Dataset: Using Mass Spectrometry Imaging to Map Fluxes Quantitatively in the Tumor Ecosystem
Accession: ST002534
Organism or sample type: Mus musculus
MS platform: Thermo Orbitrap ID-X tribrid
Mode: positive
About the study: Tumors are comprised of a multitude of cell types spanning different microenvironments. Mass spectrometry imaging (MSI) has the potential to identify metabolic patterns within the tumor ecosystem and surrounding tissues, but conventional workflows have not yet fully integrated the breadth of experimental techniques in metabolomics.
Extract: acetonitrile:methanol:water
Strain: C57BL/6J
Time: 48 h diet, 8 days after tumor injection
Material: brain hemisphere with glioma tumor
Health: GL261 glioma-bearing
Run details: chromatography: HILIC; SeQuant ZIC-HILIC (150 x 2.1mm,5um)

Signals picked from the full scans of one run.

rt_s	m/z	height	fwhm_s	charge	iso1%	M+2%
852	86.060	6.0e3	38	-	-	-
852	100.024	4.7e3	30	-	-	-
852	84.044	3.6e3	12	-	-	-
852	136.076	2.8e3	71	-	-	-
854	236.950	2.0e4	127	-	-	-
854	128.954	8.9e3	20	-	-	-
854	190.107	7.3e3	44	-	-	-
854	144.066	4.0e3	34	-	-	-
854	172.116	3.9e3	28	-	-	-
856	121.086	9.9e3	105	-	-	-
856	594.845	7.9e3	121	-	-	-
856	103.956	6.9e3	14	-	-	-
856	220.932	5.0e3	16	-	-	-
856	616.827	4.2e3	26	-	-	-
856	155.070	4.1e3	60	-	-	-
856	95.060	3.7e3	14	-	-	-
856	112.076	3.1e3	36	-	-	-
858	161.050	6.9e3	8	-	-	-
858	123.040	5.7e3	56	-	-	-
858	199.987	3.1e3	105	-	-	-
858	123.100	2.9e3	8	-	-	-
860	120.024	5.5e3	36	-	-	-
860	170.118	4.5e3	40	-	-	-
860	126.055	4.3e3	64	-	-	-
860	132.066	3.7e3	101	-	-	-
861	86.060	7.5e3	26	-	-	-
861	88.076	5.8e3	24	-	-	-
861	102.055	4.5e3	40	-	-	-
861	86.096	3.9e3	16	-	-	-
861	123.080	3.9e3	8	-	-	-
861	151.096	3.1e3	18	-	-	-
863	74.096	6.8e4	28	-	-	-
863	74.096	1.7e4	16	-	-	-
863	130.159	1.2e4	131	-	-	-
863	100.076	8.6e3	20	-	-	-
863	112.051	8.5e3	14	-	-	-
863	191.091	6.3e3	54	-	-	-
863	83.060	5.6e3	20	-	-	-
863	116.071	5.4e3	8	-	-	-
863	99.055	5.2e3	87	-	-	-
863	130.966	5.2e3	16	-	-	-
863	144.066	4.8e3	28	-	-	-
863	132.102	3.5e3	8	-	-	-
865	158.958	1.2e4	12	-	-	-
865	84.044	4.7e3	30	-	-	-
865	139.123	4.5e3	22	-	-	-
865	110.060	3.5e3	26	-	-	-
867	74.097	5.6e4	16	-	-	-
867	220.932	6.7e3	18	-	-	-
867	213.095	4.1e3	105	-	-	-
867	152.071	3.4e3	24	-	-	-
867	618.803	3.3e3	34	-	-	-
867	235.963	2.8e3	40	-	-	-
869	87.044	1.1e4	48	-	-	-
869	116.002	4.8e3	50	-	-	-
869	134.012	4.4e3	87	-	-	-
869	236.934	3.9e3	44	-	-	-
869	96.044	3.5e3	20	-	-	-
871	146.980	6.1e4	14	-	-	-
871	121.966	4.6e4	67	-	-	-
871	161.050	8.2e3	16	-	-	-
871	158.154	6.9e3	10	-	-	-
871	128.953	6.8e3	16	-	-	-
871	139.123	5.5e3	14	-	-	-
871	750.790	5.3e3	95	-	-	-
871	113.071	4.7e3	53	-	-	-
871	89.060	4.4e3	18	-	-	-
871	151.096	3.4e3	8	-	-	-
871	90.055	2.9e3	18	-	-	-
873	138.091	2.0e4	56	-	-	-
873	178.975	1.3e4	36	-	-	-
873	112.051	1.0e4	32	-	-	-
873	131.118	8.6e3	16	-	-	-
873	80.049	6.0e3	16	-	-	-
873	72.081	5.3e3	12	-	-	-
873	116.071	4.7e3	12	-	-	-
873	188.070	3.7e3	30	-	-	-
873	110.071	3.1e3	24	-	-	-
873	148.060	3.0e3	41	-	-	-
873	152.082	3.0e3	61	-	-	-
873	74.060	2.9e3	26	-	-	-
875	103.956	8.5e3	28	-	-	-
875	355.954	5.7e3	123	-	-	-
875	132.102	4.3e3	12	-	-	-
875	750.805	3.4e3	75	-	-	-
877	146.980	5.6e4	8	-	-	-
877	122.096	5.2e4	48	-	-	-
877	157.028	6.7e3	16	-	-	-
877	159.062	5.9e3	62	-	-	-
877	95.060	5.8e3	20	-	-	-
877	139.018	5.0e3	60	-	-	-
877	123.080	4.6e3	16	-	-	-
877	130.050	4.0e3	14	-	-	-
877	173.081	3.9e3	14	-	-	-
877	137.046	3.7e3	52	-	-	-
879	193.998	4.4e4	36	-	-	-
879	81.045	1.1e4	8	-	-	-
879	116.002	5.2e3	24	-	-	-
879	96.044	4.5e3	45	-	-	-
879	105.055	4.1e3	57	-	-	-
879	86.096	3.0e3	14	-	-	-
881	147.113	4.8e3	99	-	-	-
883	212.092	5.3e4	50	-	-	-
883	550.868	6.4e3	101	-	-	-
883	748.827	6.3e3	115	-	-	-
883	145.986	4.9e3	30	-	-	-
883	236.934	4.6e3	16	-	-	-
885	74.096	7.7e4	22	-	-	-
885	352.928	1.9e4	38	-	-	-
885	161.050	7.3e3	14	-	-	-
885	277.972	7.2e3	30	-	-	-
885	113.107	4.2e3	32	-	-	-
885	115.086	3.7e3	12	-	-	-
887	146.980	6.6e4	55	-	-	-
887	270.148	1.1e4	68	-	-	-
887	81.045	1.1e4	10	-	-	-
887	131.118	9.3e3	10	-	-	-
887	191.091	6.1e3	53	-	-	-
887	116.071	6.0e3	26	-	-	-
887	111.055	5.4e3	55	-	-	-
887	126.055	4.9e3	39	-	-	-
887	123.080	4.6e3	24	-	-	-
887	86.096	4.0e3	28	-	-	-
887	172.116	3.6e3	20	-	-	-
887	132.965	3.5e3	41	-	-	-
887	155.070	2.9e3	43	-	-	-
887	124.039	2.9e3	51	-	-	-
889	212.092	3.9e4	18	-	-	-
889	574.827	1.7e4	119	-	-	-
889	74.096	1.7e4	18	-	-	-
889	141.051	1.2e4	75	-	-	-
889	100.076	9.4e3	16	-	-	-
889	704.863	8.2e3	109	-	-	-
889	206.154	4.5e3	26	-	-	-
889	199.180	4.4e3	38	-	-	-
889	728.822	4.3e3	79	-	-	-
889	154.123	4.2e3	41	-	-	-
889	130.050	4.2e3	32	-	-	-
889	74.060	3.9e3	16	-	-	-
889	280.994	3.3e3	26	-	-	-
891	179.061	1.5e4	42	-	-	-
891	88.076	7.7e3	43	-	-	-
891	164.067	5.1e3	22	-	-	-
891	132.102	4.9e3	28	-	-	-
891	163.133	4.4e3	46	-	-	-
893	72.081	5.1e3	16	-	-	-
893	173.081	3.5e3	14	-	-	-
895	193.998	4.6e4	69	-	-	-
895	376.893	2.1e4	119	-	-	-
895	552.857	1.2e4	117	-	-	-
895	103.075	5.7e3	24	-	-	-
895	95.060	5.1e3	24	-	-	-
895	105.954	4.7e3	36	-	-	-
895	84.044	4.4e3	16	-	-	-
895	144.066	3.7e3	12	-	-	-
895	75.100	3.5e3	20	-	-	-
895	612.824	3.0e3	107	-	-	-
895	137.046	2.9e3	14	-	-	-
897	79.042	1.0e4	43	-	-	-
897	114.091	8.9e3	37	-	-	-
897	239.967	7.7e3	129	-	-	-
897	277.972	6.1e3	12	-	-	-
897	125.071	4.2e3	32	-	-	-
897	188.070	3.9e3	8	-	-	-
897	105.070	3.3e3	61	-	-	-
899	123.055	4.2e4	14	-	-	-
899	98.984	2.9e4	83	-	-	-
899	81.045	1.0e4	12	-	-	-
899	120.024	6.4e3	8	-	-	-
899	163.133	4.0e3	24	-	-	-
899	278.980	3.4e3	95	-	-	-
899	331.954	2.8e3	99	-	-	-
901	86.060	7.6e3	26	-	-	-
901	103.956	6.4e3	10	-	-	-
901	116.002	6.1e3	20	-	-	-
901	123.040	6.0e3	28	-	-	-
901	80.049	5.8e3	36	-	-	-
901	144.065	3.7e3	34	-	-	-
901	105.055	3.6e3	39	-	-	-
901	152.071	3.6e3	20	-	-	-
901	206.154	2.9e3	22	-	-	-
903	123.100	5.5e3	43	-	-	-
903	130.086	4.0e3	71	-	-	-
903	99.055	3.4e3	12	-	-	-
903	182.077	3.0e3	24	-	-	-
905	159.113	4.0e3	65	-	-	-
907	72.081	4.7e3	16	-	-	-
907	171.149	4.2e3	124	-	-	-
907	74.060	3.5e3	20	-	-	-
909	123.055	4.2e4	10	-	-	-
909	161.050	9.0e3	28	-	-	-
909	103.956	6.8e3	10	-	-	-
909	159.061	6.6e3	36	-	-	-
909	83.060	5.5e3	14	-	-	-
909	89.060	5.2e3	47	-	-	-
909	95.060	4.4e3	12	-	-	-
909	97.991	3.6e3	73	-	-	-
909	147.113	3.6e3	12	-	-	-
911	277.972	6.2e3	14	-	-	-
911	84.044	5.0e3	30	-	-	-
911	220.932	4.5e3	28	-	-	-
913	143.040	5.1e3	87	-	-	-
913	123.040	4.9e3	26	-	-	-
913	103.075	4.7e3	14	-	-	-
915	86.060	8.7e3	30	-	-	-
915	190.107	6.2e3	10	-	-	-
915	139.018	5.0e3	30	-	-	-
915	173.081	3.8e3	20	-	-	-
915	86.096	3.7e3	22	-	-	-
917	88.112	9.2e3	28	-	-	-
917	280.121	5.7e3	39	-	-	-
917	125.071	4.1e3	12	-	-	-
917	123.100	4.1e3	16	-	-	-
917	91.054	2.9e3	28	-	-	-
919	552.845	1.7e4	111	-	-	-
919	277.972	7.1e3	16	-	-	-
919	164.067	5.2e3	18	-	-	-
919	111.092	3.2e3	16	-	-	-
919	132.965	3.0e3	14	-	-	-
921	193.995	6.8e3	101	-	-	-
921	772.773	4.6e3	71	-	-	-
921	374.910	4.3e3	12	-	-	-
921	143.039	3.8e3	8	-	-	-
923	98.984	3.3e4	37	-	-	-
923	550.881	2.7e4	117	-	-	-
923	726.845	7.9e3	117	-	-	-
923	88.076	5.2e3	22	-	-	-
923	354.940	5.1e3	117	-	-	-
923	182.077	3.1e3	45	-	-	-
925	161.050	7.7e3	12	-	-	-
925	116.002	5.6e3	14	-	-	-
925	111.055	3.8e3	20	-	-	-
927	137.050	4.5e3	63	-	-	-
927	96.044	4.0e3	12	-	-	-
927	115.087	3.2e3	39	-	-	-
929	123.055	4.8e4	26	-	-	-
929	178.975	1.5e4	73	-	-	-
929	81.045	1.1e4	30	-	-	-
929	103.956	9.1e3	26	-	-	-
929	120.024	7.7e3	14	-	-	-
929	159.061	6.6e3	22	-	-	-
929	158.154	6.3e3	71	-	-	-
929	103.075	5.5e3	26	-	-	-
929	102.055	5.1e3	32	-	-	-
929	164.067	4.8e3	8	-	-	-
929	113.107	4.6e3	32	-	-	-
929	126.055	4.1e3	16	-	-	-
929	95.060	3.5e3	12	-	-	-
929	151.096	2.9e3	24	-	-	-
931	528.899	2.3e4	117	-	-	-
931	572.863	1.7e4	122	-	-	-
931	411.918	7.8e3	105	-	-	-
931	100.024	5.4e3	26	-	-	-
931	80.049	5.2e3	18	-	-	-
931	139.123	4.9e3	59	-	-	-
931	188.070	4.1e3	39	-	-	-
931	206.154	3.0e3	26	-	-	-
933	398.875	1.6e4	123	-	-	-
933	112.051	6.9e3	20	-	-	-
933	128.954	6.3e3	22	-	-	-
933	99.055	4.4e3	28	-	-	-
933	113.071	4.1e3	20	-	-	-
933	132.102	4.1e3	22	-	-	-
933	435.930	3.4e3	93	-	-	-
933	614.807	3.0e3	65	-	-	-
935	275.988	1.2e4	127	-	-	-
935	177.975	1.2e4	26	-	-	-
935	100.076	8.4e3	43	-	-	-
935	145.986	5.4e3	47	-	-	-
935	116.071	4.8e3	22	-	-	-
935	116.002	4.6e3	14	-	-	-
935	123.100	4.5e3	24	-	-	-
935	91.054	4.1e3	14	-	-	-
935	95.060	4.0e3	8	-	-	-
935	173.081	3.9e3	18	-	-	-
935	74.060	3.8e3	30	-	-	-
935	96.044	3.6e3	16	-	-	-
935	171.149	3.6e3	39	-	-	-
935	200.957	3.2e3	105	-	-	-
935	154.123	2.8e3	18	-	-	-
936	131.118	7.9e3	30	-	-	-
936	190.107	7.3e3	26	-	-	-
936	130.967	6.3e3	22	-	-	-
936	128.071	4.1e3	18	-	-	-
936	118.086	3.4e3	24	-	-	-
938	83.060	6.3e3	24	-	-	-
938	110.060	4.3e3	28	-	-	-
938	147.113	3.5e3	14	-	-	-
938	137.046	2.9e3	32	-	-	-
940	121.966	5.5e4	26	-	-	-
940	139.018	4.6e3	26	-	-	-
940	144.066	3.6e3	18	-	-	-
940	114.055	3.2e3	24	-	-	-
942	173.478	8.2e3	18	-	-	-
944	158.961	8.1e4	10	-	-	-
944	352.928	1.7e4	22	-	-	-
944	177.975	9.7e3	14	-	-	-
944	277.972	6.5e3	20	-	-	-
944	220.932	6.0e3	16	-	-	-
944	105.954	4.3e3	24	-	-	-
944	374.910	3.5e3	14	-	-	-
944	99.055	3.4e3	8	-	-	-
946	74.096	3.4e4	10	-	-	-
948	130.159	1.2e4	18	-	-	-
948	190.107	7.5e3	8	-	-	-
948	83.060	6.1e3	10	-	-	-
948	100.024	4.3e3	12	-	-	-
948	111.092	3.6e3	10	-	-	-
948	100.112	2.8e3	24	-	-	-
950	103.956	1.4e4	14	-	-	-
950	114.091	9.7e3	12	-	-	-
950	130.967	8.1e3	14	-	-	-
950	126.055	6.3e3	18	-	-	-
950	123.040	5.9e3	18	-	-	-
950	125.071	4.5e3	12	-	-	-
952	129.066	2.9e3	12	-	-	-
